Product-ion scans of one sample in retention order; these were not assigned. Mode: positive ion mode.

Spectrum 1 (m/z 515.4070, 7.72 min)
No.;m/e;RA
1;143.0148;1.00
2;115.0204;0.46
3;133.0324;0.24
4;89.0039;0.22
5;144.0209;0.21
6;161.0282;0.19
7;512.5228;0.15
8;116.0264;0.11
9;145.0060;0.09
10;513.4012;0.09

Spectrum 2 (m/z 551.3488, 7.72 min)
No.;m/e;RA
1;551.3487;1.00
2;549.3365;0.59
3;207.0633;0.53
4;139.0781;0.46
5;185.0803;0.46
6;549.4410;0.40
7;225.0695;0.37
8;183.0681;0.36
9;167.0661;0.36
10;437.2192;0.36

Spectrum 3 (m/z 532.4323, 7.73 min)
No.;m/e;RA
1;143.0155;1.00
2;115.0199;0.67
3;219.1757;0.37
4;363.1817;0.36
5;530.4271;0.35
6;105.0001;0.31
7;251.0422;0.25
8;188.1525;0.25
9;135.1116;0.24
10;47.9230;0.24

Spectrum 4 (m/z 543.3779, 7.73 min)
No.;m/e;RA
1;543.3826;1.00
2;540.3987;0.20
3;329.1053;0.19
4;541.4456;0.16
5;259.0300;0.15
6;220.9740;0.13
7;541.3955;0.12
8;162.9348;0.11
9;359.1340;0.11
10;185.1368;0.11

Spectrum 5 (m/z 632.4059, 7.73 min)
No.;m/e;RA
1;309.1489;1.00
2;632.4022;0.81
3;209.0294;0.69
4;267.9941;0.68
5;225.0353;0.63
6;630.4168;0.60
7;281.0510;0.59
8;205.0898;0.52
9;95.0833;0.51
10;159.0448;0.51

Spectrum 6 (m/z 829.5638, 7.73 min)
No.;m/e;RA
1;755.4994;1.00
2;757.5067;0.26
3;756.4998;0.24
4;754.5024;0.22
5;537.3903;0.20
6;727.4854;0.20
7;772.5875;0.19
8;716.4326;0.18
9;173.0848;0.16
10;826.5369;0.16

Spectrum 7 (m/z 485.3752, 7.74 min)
No.;m/e;RA
1;483.3654;1.00
2;135.1139;0.74
3;369.2720;0.57
4;483.4671;0.57
5;277.1936;0.47
6;468.3741;0.47
7;145.1305;0.44
8;361.2646;0.43
9;229.1174;0.41
10;206.8637;0.41

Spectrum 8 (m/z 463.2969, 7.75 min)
No.;m/e;RA
1;463.2987;1.00
2;351.1703;0.49
3;461.3769;0.33
4;131.0840;0.24
5;79.8874;0.23
6;244.8834;0.22
7;149.0264;0.21
8;423.2485;0.21
9;280.2029;0.21
10;91.0492;0.21

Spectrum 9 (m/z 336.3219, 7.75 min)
No.;m/e;RA
1;149.1382;1.00
2;114.0899;0.80
3;118.0764;0.64
4;109.0986;0.62
5;123.1255;0.58
6;219.1945;0.57
7;49.9967;0.54
8;100.0730;0.54
9;145.0945;0.53
10;91.0534;0.52

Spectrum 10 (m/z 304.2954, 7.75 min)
No.;m/e;RA
1;212.2339;1.00
2;213.2377;0.83
3;304.2949;0.69
4;126.0625;0.61
5;190.0657;0.59
6;213.0614;0.58
7;133.0787;0.54
8;91.0530;0.52
9;276.1341;0.49
10;264.1030;0.46

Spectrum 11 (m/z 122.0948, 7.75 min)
No.;m/e;RA
1;107.0703;1.00
2;106.0621;0.67
3;93.0582;0.49
4;107.0274;0.49
5;120.0792;0.48
6;74.0199;0.40
7;45.0743;0.23
8;108.0726;0.12

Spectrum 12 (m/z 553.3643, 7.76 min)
No.;m/e;RA
1;550.6351;1.00
2;551.3597;0.63
3;551.6301;0.42
4;551.4015;0.23
5;245.1046;0.22
6;369.2107;0.21
7;233.0081;0.19
8;415.1958;0.19
9;498.2570;0.19
10;551.8333;0.19

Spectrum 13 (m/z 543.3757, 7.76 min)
No.;m/e;RA
1;540.3894;1.00
2;329.1107;0.85
3;162.9370;0.83
4;136.1129;0.40
5;440.4253;0.40
6;107.1098;0.38
7;197.9219;0.37
8;137.0595;0.36
9;151.0769;0.35
10;233.0112;0.34

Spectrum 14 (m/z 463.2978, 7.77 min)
No.;m/e;RA
1;463.2976;1.00
2;351.1839;0.30
3;283.1034;0.27
4;128.1607;0.26
5;122.0940;0.24
6;224.8770;0.24
7;420.3013;0.24
8;139.1438;0.22
9;161.1299;0.22
10;145.1018;0.21

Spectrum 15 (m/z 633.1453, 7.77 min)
No.;m/e;RA
1;633.1497;1.00
2;631.3969;0.54
3;373.0951;0.34
4;299.0624;0.33
5;149.0434;0.30
6;593.4817;0.27
7;631.4459;0.27
8;573.3318;0.26
9;249.1221;0.26
10;284.9517;0.25

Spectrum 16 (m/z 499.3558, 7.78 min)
No.;m/e;RA
1;499.3578;1.00
2;497.2736;0.23
3;130.0673;0.16
4;179.0694;0.16
5;468.3568;0.15
6;497.4887;0.15
7;132.0062;0.15
8;279.1071;0.15
9;359.3753;0.15
10;119.0821;0.15

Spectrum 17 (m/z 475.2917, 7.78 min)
No.;m/e;RA
1;251.0451;1.00
2;363.1685;0.94
3;307.1059;0.91
4;364.1841;0.59
5;308.1057;0.57
6;473.3580;0.47
7;163.1499;0.43
8;226.1413;0.42
9;203.1872;0.41
10;217.1671;0.39

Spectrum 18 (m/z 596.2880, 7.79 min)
No.;m/e;RA
1;596.2908;1.00
2;593.4692;0.10
3;497.2696;0.08
4;594.4641;0.07
5;108.0843;0.06
6;122.0962;0.06
7;309.1264;0.05
8;457.1857;0.05
9;453.4058;0.05
10;116.0156;0.05

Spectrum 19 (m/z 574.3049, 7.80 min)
No.;m/e;RA
1;445.1918;1.00
2;116.0157;0.83
3;347.1748;0.67
4;487.1971;0.51
5;240.9564;0.45
6;147.1160;0.42
7;361.1336;0.35
8;446.1974;0.34
9;544.2598;0.32
10;242.9792;0.32

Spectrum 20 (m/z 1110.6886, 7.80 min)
No.;m/e;RA
1;596.2911;1.00
2;597.2957;0.41
3;598.2935;0.18
4;537.3933;0.16

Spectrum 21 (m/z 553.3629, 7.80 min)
No.;m/e;RA
1;550.6259;1.00
2;298.3442;0.67
3;318.1762;0.45
4;551.6354;0.43
5;187.1435;0.43
6;511.3846;0.36
7;317.1864;0.36
8;147.1299;0.34
9;551.3849;0.34
10;465.5051;0.33

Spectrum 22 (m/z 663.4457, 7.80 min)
No.;m/e;RA
1;551.3274;1.00
2;495.2646;0.62
3;345.1561;0.57
4;607.3842;0.45
5;608.3943;0.42
6;439.2040;0.38
7;663.4438;0.34
8;440.2052;0.32
9;401.2273;0.29
10;623.5091;0.28

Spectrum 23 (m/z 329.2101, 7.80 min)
No.;m/e;RA
1;180.9454;1.00
2;222.9856;0.95
3;116.9307;0.67
4;131.0953;0.67
5;182.9341;0.65
6;185.1259;0.65
7;186.8795;0.65
8;195.0787;0.65
9;203.8686;0.65
10;218.9764;0.64

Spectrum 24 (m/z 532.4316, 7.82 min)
No.;m/e;RA
1;143.0157;1.00
2;105.0014;0.67
3;145.0115;0.26
4;404.2053;0.26
5;144.0224;0.25
6;403.2007;0.24
7;115.0195;0.24
8;529.4297;0.21
9;133.0341;0.20
10;161.0270;0.19

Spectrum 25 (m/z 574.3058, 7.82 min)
No.;m/e;RA
1;240.9574;1.00
2;409.1400;0.87
3;143.0146;0.49
4;537.3016;0.47
5;116.0201;0.39
6;234.1548;0.32
7;147.1153;0.32
8;169.1091;0.29
9;115.0229;0.26
10;446.1957;0.26

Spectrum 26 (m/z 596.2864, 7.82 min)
No.;m/e;RA
1;596.2836;1.00
2;478.8605;0.53
3;122.1027;0.53
4;283.2707;0.44
5;219.2121;0.42
6;283.2339;0.40
7;232.0883;0.37
8;577.5522;0.37
9;385.1708;0.36
10;197.1133;0.35

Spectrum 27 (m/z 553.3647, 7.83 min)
No.;m/e;RA
1;551.3238;1.00
2;551.3603;0.94
3;551.6310;0.77
4;95.0825;0.68
5;550.6274;0.54
6;553.3668;0.51
7;542.3312;0.43
8;270.1798;0.42
9;261.2190;0.39
10;221.2354;0.37

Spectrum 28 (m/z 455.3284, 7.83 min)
No.;m/e;RA
1;163.1472;1.00
2;123.1121;0.76
3;161.1172;0.74
4;131.0793;0.71
5;141.0000;0.69
6;176.0458;0.69
7;109.0983;0.68
8;224.0568;0.68
9;372.0076;0.65
10;229.9132;0.61

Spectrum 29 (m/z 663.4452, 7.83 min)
No.;m/e;RA
1;551.3251;1.00
2;495.2662;0.70
3;663.4386;0.58
4;383.1313;0.49
5;661.4537;0.47
6;345.1614;0.44
7;552.3212;0.35
8;439.2029;0.34
9;235.9614;0.33
10;659.4150;0.33

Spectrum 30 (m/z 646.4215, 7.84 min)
No.;m/e;RA
1;646.4226;1.00
2;644.4088;0.74
3;474.2947;0.36
4;274.1498;0.35
5;234.1472;0.31
6;262.1439;0.27
7;584.3947;0.26
8;207.1376;0.23
9;302.1371;0.20
10;586.4244;0.19

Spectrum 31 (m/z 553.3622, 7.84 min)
No.;m/e;RA
1;550.6245;1.00
2;377.2046;0.89
3;83.9914;0.87
4;267.0938;0.83
5;184.8823;0.79
6;181.1181;0.76
7;332.1843;0.73
8;121.0997;0.68
9;225.1875;0.68
10;435.0948;0.68

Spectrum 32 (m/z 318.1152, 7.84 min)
No.;m/e;RA
1;260.0584;1.00
2;154.0167;0.92
3;105.0439;0.74
4;262.0491;0.74
5;316.1147;0.69
6;301.2348;0.64
7;119.0799;0.55
8;107.0456;0.50
9;261.0608;0.49
10;98.9967;0.46

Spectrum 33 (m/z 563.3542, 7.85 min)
No.;m/e;RA
1;563.3586;1.00
2;179.0702;0.65
3;197.0808;0.49
4;151.0771;0.47
5;560.3917;0.47
6;448.2615;0.26
7;561.3986;0.26
8;451.2306;0.25
9;449.2604;0.22
10;333.2844;0.19

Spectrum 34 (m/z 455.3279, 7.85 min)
No.;m/e;RA
1;95.0871;1.00
2;79.1136;0.97
3;133.1016;0.77
4;176.9952;0.75
5;248.1648;0.72
6;357.0021;0.69
7;225.9468;0.68
8;453.3245;0.68
9;190.0144;0.66
10;205.0213;0.66

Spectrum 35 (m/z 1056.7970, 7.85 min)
No.;m/e;RA
1;538.3978;1.00
2;537.3930;0.91
3;539.3960;0.46
4;540.3953;0.16

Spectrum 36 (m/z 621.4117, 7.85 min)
No.;m/e;RA
1;621.4150;1.00
2;240.9585;0.80
3;242.9537;0.64
4;410.1589;0.47
5;411.1459;0.45
6;109.0757;0.43
7;537.3952;0.41
8;579.3269;0.40
9;186.9503;0.35
10;180.9478;0.29

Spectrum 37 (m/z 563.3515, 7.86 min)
No.;m/e;RA
1;391.2104;1.00
2;179.0687;0.98
3;197.0798;0.86
4;503.3325;0.74
5;133.0647;0.69
6;151.0759;0.62
7;504.3458;0.58
8;279.0801;0.56
9;239.0913;0.52
10;451.2232;0.51

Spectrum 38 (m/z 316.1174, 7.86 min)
No.;m/e;RA
1;300.2277;1.00
2;301.2396;0.87
3;260.0609;0.84
4;108.0554;0.76
5;286.2233;0.71
6;197.0787;0.58
7;300.0943;0.49
8;231.1616;0.46
9;126.0083;0.42
10;230.1489;0.41

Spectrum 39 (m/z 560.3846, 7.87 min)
No.;m/e;RA
1;558.3710;1.00
2;151.0731;0.90
3;391.2069;0.72
4;197.0769;0.69
5;503.3296;0.66
6;451.2369;0.49
7;448.2651;0.43
8;181.1196;0.39
9;500.3705;0.39
10;207.1415;0.38

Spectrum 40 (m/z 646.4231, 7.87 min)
No.;m/e;RA
1;644.4105;1.00
2;646.4241;0.89
3;262.1475;0.45
4;474.2687;0.41
5;234.1457;0.36
6;274.1390;0.35
7;223.0954;0.33
8;445.2560;0.33
9;587.4073;0.32
10;216.0967;0.31

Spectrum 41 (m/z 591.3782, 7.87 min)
No.;m/e;RA
1;591.3827;1.00
2;589.4202;0.28
3;307.1015;0.27
4;479.2611;0.26
5;367.1317;0.18
6;350.1617;0.17
7;391.2340;0.17
8;462.2560;0.16
9;570.3857;0.15
10;572.5507;0.15

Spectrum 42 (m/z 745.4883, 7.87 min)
No.;m/e;RA
1;685.4699;1.00
2;745.4828;0.63
3;663.4800;0.48
4;295.1617;0.47
5;573.3610;0.46
6;226.7704;0.41
7;713.4836;0.40
8;248.2402;0.39
9;620.3840;0.39
10;254.2167;0.37

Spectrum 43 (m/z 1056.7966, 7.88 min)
No.;m/e;RA
1;538.3967;1.00
2;537.3932;0.92
3;539.3942;0.39
4;540.3974;0.15

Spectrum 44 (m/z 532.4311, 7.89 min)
No.;m/e;RA
1;143.0148;1.00
2;104.9992;0.82
3;177.0229;0.27
4;115.0202;0.20
5;133.0310;0.15
6;163.1472;0.13
7;161.0249;0.13
8;309.6739;0.10
9;495.3644;0.10
10;193.2067;0.09

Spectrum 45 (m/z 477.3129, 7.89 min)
No.;m/e;RA
1;477.3146;1.00
2;365.1884;0.97
3;154.0581;0.26
4;153.0544;0.25
5;475.3253;0.24
6;44.9755;0.21
7;251.0493;0.20
8;457.4795;0.19
9;366.1921;0.19
10;223.0689;0.18

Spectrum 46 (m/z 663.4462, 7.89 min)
No.;m/e;RA
1;495.2616;1.00
2;551.3283;0.78
3;607.3885;0.53
4;552.3302;0.51
5;608.3926;0.49
6;439.2015;0.39
7;663.4525;0.35
8;496.2673;0.31
9;440.1971;0.27
10;660.4379;0.22

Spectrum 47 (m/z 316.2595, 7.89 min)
No.;m/e;RA
1;316.2612;1.00
2;300.2304;0.58
3;301.2378;0.30
4;286.2149;0.13
5;245.1747;0.10
6;231.1615;0.07
7;174.0910;0.07
8;230.1514;0.06
9;144.0726;0.06
10;302.2373;0.05

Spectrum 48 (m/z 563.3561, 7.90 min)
No.;m/e;RA
1;151.0747;1.00
2;172.1146;0.77
3;179.0723;0.75
4;560.3860;0.64
5;561.5119;0.62
6;500.3474;0.61
7;561.3964;0.56
8;219.0560;0.50
9;302.6909;0.50
10;175.0701;0.49

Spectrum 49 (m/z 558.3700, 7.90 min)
No.;m/e;RA
1;448.2726;1.00
2;179.0667;0.62
3;447.2657;0.60
4;500.3708;0.58
5;388.2512;0.56
6;446.2429;0.55
7;558.3730;0.53
8;197.1246;0.47
9;236.1291;0.46
10;434.5262;0.42

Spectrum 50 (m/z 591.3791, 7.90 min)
No.;m/e;RA
1;591.3808;1.00
2;479.2575;0.51
3;589.4122;0.46
4;461.2378;0.43
5;589.4327;0.43
6;589.5101;0.43
7;547.3910;0.32
8;158.0923;0.31
9;231.2190;0.30
10;350.1345;0.30

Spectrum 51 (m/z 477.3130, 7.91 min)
No.;m/e;RA
1;153.0569;1.00
2;477.3145;0.91
3;365.1922;0.75
4;475.3080;0.71
5;251.0422;0.43
6;366.1969;0.32
7;68.0802;0.30
8;121.1041;0.28
9;125.0611;0.28
10;235.0379;0.28

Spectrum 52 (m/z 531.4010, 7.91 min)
No.;m/e;RA
1;143.0146;1.00
2;115.0217;0.29
3;104.9994;0.27
4;144.0144;0.25
5;133.0366;0.18
6;529.4396;0.15
7;161.0238;0.11
8;345.2086;0.11
9;149.1294;0.09
10;511.3733;0.09

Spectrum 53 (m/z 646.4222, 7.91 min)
No.;m/e;RA
1;646.4263;1.00
2;586.4076;0.55
3;262.1423;0.23
4;280.1539;0.22
5;244.1322;0.22
6;234.1468;0.21
7;534.3009;0.18
8;474.2814;0.16
9;223.0949;0.15
10;189.1250;0.15

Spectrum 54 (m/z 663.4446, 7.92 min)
No.;m/e;RA
1;551.3247;1.00
2;607.3876;0.59
3;495.2651;0.46
4;608.3991;0.28
5;663.4473;0.22
6;439.2013;0.20
7;496.2639;0.19
8;552.3271;0.17
9;440.2077;0.16
10;345.1520;0.13

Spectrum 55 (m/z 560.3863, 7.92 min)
No.;m/e;RA
1;560.3876;1.00
2;500.3650;0.53
3;500.3701;0.43
4;190.1203;0.42
5;388.2378;0.39
6;389.2497;0.34
7;179.0701;0.33
8;448.2692;0.29
9;236.1234;0.26
10;234.1079;0.24

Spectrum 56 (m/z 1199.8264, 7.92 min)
No.;m/e;RA
1;537.3936;1.00
2;538.3953;0.31
3;685.4302;0.13
4;539.3914;0.11
5;686.4360;0.10

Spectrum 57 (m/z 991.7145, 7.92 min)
No.;m/e;RA
1;477.3152;1.00
2;478.3197;0.32
3;537.3924;0.28
4;365.1869;0.15
5;479.3255;0.13
6;153.0559;0.12
7;171.0654;0.09
8;538.3911;0.09
9;143.0127;0.06
10;364.1567;0.05

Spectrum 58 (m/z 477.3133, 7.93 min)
No.;m/e;RA
1;153.0537;1.00
2;477.3153;0.69
3;171.0648;0.60
4;365.1925;0.47
5;305.1708;0.31
6;125.0586;0.29
7;417.2896;0.20
8;135.0399;0.15
9;251.0448;0.12
10;154.0565;0.12

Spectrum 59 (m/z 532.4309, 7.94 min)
No.;m/e;RA
1;143.0151;1.00
2;105.0009;0.46
3;115.0186;0.21
4;530.4448;0.14
5;171.1188;0.14
6;529.4479;0.14
7;351.2681;0.13
8;161.0270;0.12
9;324.9797;0.10
10;144.0233;0.09

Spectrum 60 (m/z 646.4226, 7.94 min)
No.;m/e;RA
1;646.4297;1.00
2;216.1328;0.60
3;586.4051;0.43
4;280.1555;0.38
5;414.2581;0.34
6;534.2987;0.32
7;472.2583;0.30
8;234.1517;0.29
9;587.4202;0.28
10;603.4364;0.28

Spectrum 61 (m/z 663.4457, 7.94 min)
No.;m/e;RA
1;551.3236;1.00
2;495.2641;0.84
3;552.3290;0.54
4;607.3923;0.54
5;383.1386;0.31
6;345.1612;0.26
7;553.3306;0.25
8;439.2054;0.25
9;661.4476;0.24
10;327.0798;0.24

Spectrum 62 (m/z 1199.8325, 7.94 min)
No.;m/e;RA
1;537.3932;1.00
2;538.3970;0.35
3;685.4366;0.11
4;686.4351;0.09
5;539.3979;0.08

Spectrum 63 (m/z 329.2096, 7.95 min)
No.;m/e;RA
1;230.9954;1.00
2;246.1855;0.77
3;162.9425;0.72
4;216.9805;0.70
5;116.9252;0.67
6;112.9936;0.57
7;116.0287;0.57
8;220.9854;0.56
9;222.9972;0.54
10;312.2284;0.53

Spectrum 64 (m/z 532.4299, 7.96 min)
No.;m/e;RA
1;143.0147;1.00
2;104.9993;0.59
3;144.0159;0.32
4;115.0214;0.29
5;133.0305;0.12
6;161.0266;0.11
7;529.4502;0.10
8;146.0768;0.09
9;481.8142;0.09
10;512.4723;0.09

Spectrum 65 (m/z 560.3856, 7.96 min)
No.;m/e;RA
1;560.3865;1.00
2;500.3677;0.65
3;448.2614;0.52
4;236.1282;0.47
5;388.2444;0.42
6;501.3748;0.33
7;305.1718;0.33
8;163.1076;0.29
9;558.3735;0.27
10;190.1252;0.25

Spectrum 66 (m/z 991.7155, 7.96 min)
No.;m/e;RA
1;477.3171;1.00
2;478.3193;0.33
3;537.3941;0.23
4;171.0657;0.11
5;153.0531;0.10
6;479.3271;0.06
7;538.3914;0.06
8;365.1914;0.06
9;417.2952;0.04

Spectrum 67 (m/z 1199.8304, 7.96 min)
No.;m/e;RA
1;537.3916;1.00
2;538.3932;0.46
3;685.4315;0.20
4;539.3917;0.10
5;686.4274;0.05
6;540.3967;0.04

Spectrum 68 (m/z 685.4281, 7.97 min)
No.;m/e;RA
1;685.4310;1.00
2;682.4500;0.19
3;260.0913;0.17
4;402.0931;0.15
5;122.1006;0.14
6;136.0944;0.14
7;173.0793;0.14
8;667.7730;0.13
9;193.1736;0.13
10;353.2102;0.13

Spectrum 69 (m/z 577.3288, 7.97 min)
No.;m/e;RA
1;240.9576;1.00
2;242.9623;0.74
3;409.1490;0.51
4;186.9503;0.46
5;577.3324;0.46
6;575.5284;0.39
7;188.9423;0.39
8;120.8502;0.36
9;143.0305;0.34
10;191.1429;0.34

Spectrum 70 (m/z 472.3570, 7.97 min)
No.;m/e;RA
1;187.1382;1.00
2;137.1343;0.98
3;153.0523;0.70
4;107.0944;0.69
5;302.0888;0.67
6;275.1527;0.60
7;308.8063;0.60
8;96.0855;0.58
9;97.1027;0.57
10;385.7377;0.57

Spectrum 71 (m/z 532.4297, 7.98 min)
No.;m/e;RA
1;143.0144;1.00
2;104.9996;0.53
3;115.0201;0.48
4;144.0176;0.16
5;161.0260;0.14
6;529.3718;0.09
7;216.9839;0.09
8;133.0271;0.08
9;109.1005;0.07
10;145.0055;0.07

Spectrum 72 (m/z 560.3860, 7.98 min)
No.;m/e;RA
1;560.3862;1.00
2;557.4752;0.27
3;449.2558;0.25
4;190.1213;0.25
5;500.3758;0.22
6;558.4877;0.20
7;276.1140;0.20
8;501.3681;0.19
9;169.0910;0.17
10;448.2673;0.17

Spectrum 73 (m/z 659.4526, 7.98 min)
No.;m/e;RA
1;551.3295;1.00
2;495.2614;0.88
3;607.3865;0.87
4;599.4413;0.73
5;223.1424;0.67
6;439.1994;0.67
7;600.4424;0.58
8;269.1516;0.57
9;608.3942;0.42
10;466.3232;0.40

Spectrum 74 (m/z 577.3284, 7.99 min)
No.;m/e;RA
1;242.9571;1.00
2;240.9582;0.64
3;409.1450;0.56
4;170.9349;0.52
5;188.9467;0.48
6;186.9486;0.41
7;168.9367;0.36
8;238.1187;0.33
9;213.1456;0.32
10;437.8598;0.30

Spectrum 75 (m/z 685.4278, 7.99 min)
No.;m/e;RA
1;685.4302;1.00
2;683.4293;0.57
3;537.3888;0.25
4;538.4113;0.20
5;344.0122;0.17
6;628.3308;0.17
7;162.1268;0.16
8;645.0902;0.16
9;357.2238;0.16
10;461.3401;0.15

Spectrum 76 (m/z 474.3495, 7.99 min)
No.;m/e;RA
1;474.3542;1.00
2;471.3549;0.87
3;153.0465;0.82
4;362.2270;0.79
5;251.0502;0.77
6;144.0820;0.56
7;249.0720;0.54
8;307.1123;0.53
9;98.1074;0.51
10;130.1671;0.51

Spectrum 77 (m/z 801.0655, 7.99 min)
No.;m/e;RA
1;749.3580;1.00
2;543.3715;0.88
3;543.8697;0.75
4;537.3870;0.66
5;544.3689;0.63
6;677.3318;0.45
7;750.3687;0.39
8;329.1007;0.35
9;753.3554;0.32
10;544.8717;0.29

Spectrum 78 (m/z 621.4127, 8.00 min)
No.;m/e;RA
1;240.9563;1.00
2;242.9567;0.78
3;579.3280;0.36
4;411.1417;0.32
5;409.1466;0.32
6;621.4111;0.30
7;577.3295;0.29
8;578.3343;0.27
9;170.9352;0.24
10;168.9366;0.21

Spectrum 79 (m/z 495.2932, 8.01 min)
No.;m/e;RA
1;495.2965;1.00
2;305.0538;0.06
3;486.7066;0.05
4;493.3111;0.05
5;261.1709;0.05
6;435.1986;0.05
7;477.4420;0.05
8;145.0993;0.05
9;199.1362;0.05
10;338.3727;0.05

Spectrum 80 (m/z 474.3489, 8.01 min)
No.;m/e;RA
1;361.1927;1.00
2;249.0663;0.78
3;305.1281;0.74
4;362.2252;0.30
5;362.1892;0.30
6;474.3529;0.24
7;173.0369;0.15
8;417.2527;0.15
9;306.1331;0.14
10;363.2306;0.13

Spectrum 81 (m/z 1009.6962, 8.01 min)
No.;m/e;RA
1;537.3931;1.00
2;495.2982;0.35
3;538.3970;0.32
4;496.3002;0.14
5;539.3977;0.10

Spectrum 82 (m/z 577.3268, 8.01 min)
No.;m/e;RA
1;240.9569;1.00
2;409.1457;0.52
3;170.9398;0.44
4;168.9361;0.40
5;242.9554;0.28
6;575.3620;0.26
7;143.0199;0.24
8;241.9562;0.24
9;535.2397;0.23
10;186.9518;0.22

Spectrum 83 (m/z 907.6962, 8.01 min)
No.;m/e;RA
1;537.3939;1.00
2;538.3956;0.27
3;393.2947;0.11
4;539.3948;0.10

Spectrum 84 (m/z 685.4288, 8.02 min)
No.;m/e;RA
1;685.4322;1.00
2;214.1480;0.27
3;629.3945;0.21
4;537.3882;0.20
5;423.2035;0.16
6;302.2894;0.15
7;500.3118;0.15
8;216.1470;0.15
9;108.0760;0.14
10;215.1273;0.14

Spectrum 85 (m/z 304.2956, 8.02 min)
No.;m/e;RA
1;212.2385;1.00
2;128.0548;0.83
3;59.0392;0.62
4;304.2990;0.59
5;213.2484;0.54
6;160.9279;0.53
7;123.0592;0.51
8;91.0541;0.49
9;145.0826;0.43
10;176.9105;0.43

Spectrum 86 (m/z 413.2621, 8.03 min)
No.;m/e;RA
1;301.1357;1.00
2;189.0152;0.89
3;413.2651;0.64
4;302.1498;0.63
5;171.0075;0.58
6;386.1993;0.27
7;353.1431;0.26
8;325.3170;0.24
9;191.1100;0.24
10;133.0926;0.23

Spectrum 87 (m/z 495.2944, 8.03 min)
No.;m/e;RA
1;495.2966;1.00
2;318.7875;0.07
3;231.1405;0.05
4;120.0922;0.05
5;178.0721;0.05
6;106.8896;0.04
7;233.1420;0.04
8;135.1128;0.04
9;108.0792;0.04
10;239.1122;0.04

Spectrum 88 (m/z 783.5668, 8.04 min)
No.;m/e;RA
1;393.2960;1.00
2;413.2646;0.66
3;394.2982;0.30
4;414.2691;0.15
5;301.1388;0.14
6;395.3029;0.08
7;281.1670;0.04

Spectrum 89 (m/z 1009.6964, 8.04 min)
No.;m/e;RA
1;537.3925;1.00
2;538.3967;0.37
3;495.2995;0.33
4;539.3969;0.09
5;496.2986;0.08
6;497.3063;0.05

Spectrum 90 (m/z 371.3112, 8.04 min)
No.;m/e;RA
1;111.0418;1.00
2;129.0535;0.76
3;101.0572;0.60
4;369.4278;0.34
5;325.1841;0.20
6;242.0636;0.19
7;271.2379;0.18
8;130.0606;0.18
9;256.1709;0.18
10;145.1018;0.17

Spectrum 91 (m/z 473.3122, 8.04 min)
No.;m/e;RA
1;249.0670;1.00
2;361.1913;0.92
3;305.1298;0.74
4;471.3458;0.34
5;250.0692;0.24
6;362.1920;0.19
7;134.8642;0.16
8;306.1250;0.16
9;359.3643;0.15
10;343.3301;0.15

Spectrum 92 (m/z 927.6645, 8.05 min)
No.;m/e;RA
1;537.3934;1.00
2;538.3973;0.30
3;539.3972;0.13
4;413.2650;0.07

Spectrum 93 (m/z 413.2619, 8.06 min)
No.;m/e;RA
1;189.0196;1.00
2;301.1357;0.51
3;411.2985;0.46
4;411.3884;0.43
5;202.1179;0.29
6;121.0947;0.27
7;290.1869;0.26
8;302.1434;0.26
9;200.1797;0.25
10;173.1320;0.24

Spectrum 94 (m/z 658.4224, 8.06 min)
No.;m/e;RA
1;658.4258;1.00
2;292.1531;0.31
3;228.1381;0.27
4;598.4070;0.26
5;274.1423;0.25
6;246.1497;0.24
7;200.1392;0.21
8;486.2843;0.18
9;599.4080;0.14
10;247.1536;0.13

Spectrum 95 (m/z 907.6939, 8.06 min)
No.;m/e;RA
1;537.3914;1.00
2;538.3961;0.38
3;393.2965;0.19
4;539.3925;0.14

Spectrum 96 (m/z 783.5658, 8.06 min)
No.;m/e;RA
1;122.0951;1.00
2;393.2900;0.94
3;413.2650;0.74
4;394.2956;0.41
5;107.0707;0.34
6;537.3900;0.33
7;391.2778;0.32
8;607.3895;0.31
9;301.1466;0.29
10;780.4838;0.29

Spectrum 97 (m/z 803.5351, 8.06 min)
No.;m/e;RA
1;413.2602;1.00
2;749.3560;0.58
3;545.3600;0.57
4;543.3682;0.53
5;751.3527;0.51
6;414.2568;0.45
7;459.2739;0.42
8;544.3676;0.38
9;752.3674;0.38
10;543.8650;0.37

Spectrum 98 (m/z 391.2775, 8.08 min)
No.;m/e;RA
1;149.0235;1.00
2;60.9959;0.22
3;359.1148;0.21
4;96.9379;0.21
5;93.0696;0.20
6;150.0340;0.19
7;78.0935;0.17
8;148.9607;0.17
9;119.0668;0.16
10;389.2603;0.16

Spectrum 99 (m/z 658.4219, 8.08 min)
No.;m/e;RA
1;658.4269;1.00
2;292.1530;0.32
3;201.1286;0.27
4;246.1466;0.26
5;426.2593;0.22
6;598.4069;0.21
7;314.1332;0.18
8;599.4058;0.18
9;486.2801;0.16
10;256.1307;0.15

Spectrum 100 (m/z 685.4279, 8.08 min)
No.;m/e;RA
1;685.4332;1.00
2;683.4058;0.05
3;683.1306;0.05
4;384.7216;0.05
5;208.0877;0.04
6;558.9675;0.04
7;666.2405;0.04
8;116.0820;0.04
9;221.2205;0.04
10;644.7465;0.04

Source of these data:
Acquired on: maXis
Run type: standard
Dose: 10 µM
Extract: methanol
Project: NIH Pharmacologically Active Library
